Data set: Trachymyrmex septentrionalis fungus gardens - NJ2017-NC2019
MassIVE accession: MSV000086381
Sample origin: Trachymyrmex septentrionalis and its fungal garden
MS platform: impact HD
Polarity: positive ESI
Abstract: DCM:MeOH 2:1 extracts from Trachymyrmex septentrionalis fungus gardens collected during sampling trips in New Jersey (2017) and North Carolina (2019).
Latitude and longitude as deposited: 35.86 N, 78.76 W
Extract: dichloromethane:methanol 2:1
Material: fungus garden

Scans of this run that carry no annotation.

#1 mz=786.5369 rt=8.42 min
质荷比          相对强度
-------------------------
124.0616     100
551.3270     37
607.3907     33
495.2628     27
663.4541     26
608.3928     15
552.3298     15
664.4575     14
496.2673     9
125.0627     9
439.1986     6
123.0666     3
609.3988     3
553.3320     3

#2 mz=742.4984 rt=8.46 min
质荷比          相对强度
-------------------------
685.4356     100
551.3283     73
607.3896     73
80.0178      69
495.2633     57
686.4446     57
83.0295      52
663.4531     50
552.3310     37
664.4614     25
496.2714     25
608.3945     24
439.1982     18
81.0210      9

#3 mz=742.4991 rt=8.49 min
质荷比          相对强度
-------------------------
685.4362     100
607.3899     75
551.3290     72
495.2629     64
663.4521     50
80.0189      44
83.0301      39
552.3290     32
686.4424     30
496.2658     20
687.4477     17
608.3979     16
664.4652     14
439.2043     11

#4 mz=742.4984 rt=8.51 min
质荷比          相对强度
-------------------------
685.4373     100
495.2644     61
551.3280     49
686.4393     46
80.0186      42
83.0294      36
607.3934     35
663.4573     32
552.3313     27
687.4413     14
608.3923     14
439.2026     12
664.4537     10
496.2651     7

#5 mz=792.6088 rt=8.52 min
质荷比          相对强度
-------------------------
130.1339     100
184.0540     24
124.0611     23
551.3293     19
663.4489     19
607.3920     18
495.2654     15
129.0774     13
127.0622     12
608.3911     11
125.0640     11
132.0775     9
130.0623     9
554.3483     8

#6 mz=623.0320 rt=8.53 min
质荷比          相对强度
-------------------------
623.0327     100
540.0037     99
477.9861     51
558.0157     35
393.9648     30
475.9924     23
455.9834     21
413.9697     20
331.9450     18
415.9661     18
541.0098     14
349.1918     12
289.9310     11
351.9513     10

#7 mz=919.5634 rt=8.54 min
质荷比          相对强度
-------------------------
919.5639     100
578.2881     56
622.2761     39
563.2641     33
902.5580     29
901.5479     27
579.2927     21
591.2596     21
506.2617     20
623.2823     19
604.2656     18
477.2614     15
535.2303     15
536.2409     14

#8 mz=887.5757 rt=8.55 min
质荷比          相对强度
-------------------------
591.2601     100
609.2695     69
592.2615     44
887.5726     42
610.2711     21
608.2628     20
549.2471     14
531.2399     14
559.2322     13
593.2722     12
870.5608     9
885.5578     7
611.2635     7
869.5621     7

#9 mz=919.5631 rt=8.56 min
质荷比          相对强度
-------------------------
919.5615     100
578.2876     41
902.5562     29
622.2802     28
901.5525     24
563.2637     21
591.2603     20
579.2913     17
477.2597     15
536.2376     15
506.2667     14
623.2800     13
604.2659     11
535.2664     11

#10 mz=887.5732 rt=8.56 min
质荷比          相对强度
-------------------------
591.2595     100
609.2695     53
592.2637     43
887.5689     30
610.2737     24
608.2613     15
549.2479     12
593.2686     11
870.5719     9
869.5594     9
531.2394     9
559.2322     8
885.5543     8
611.2784     5

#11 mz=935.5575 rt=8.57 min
质荷比          相对强度
-------------------------
935.5579     100
503.2404     34
579.2584     26
638.2723     22
534.2634     22
504.2448     18
693.2934     16
580.2605     15
552.2370     13
917.5415     13
535.2691     11
607.2569     10
551.2629     8
639.2743     8

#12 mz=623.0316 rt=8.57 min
质荷比          相对强度
-------------------------
623.0313     100
540.0042     83
477.9875     27
558.0169     21
475.9907     16
620.7095     15
393.9645     14
455.9814     14
415.9682     14
331.9480     10
413.9686     10
541.0118     8
289.9318     8
353.9513     6
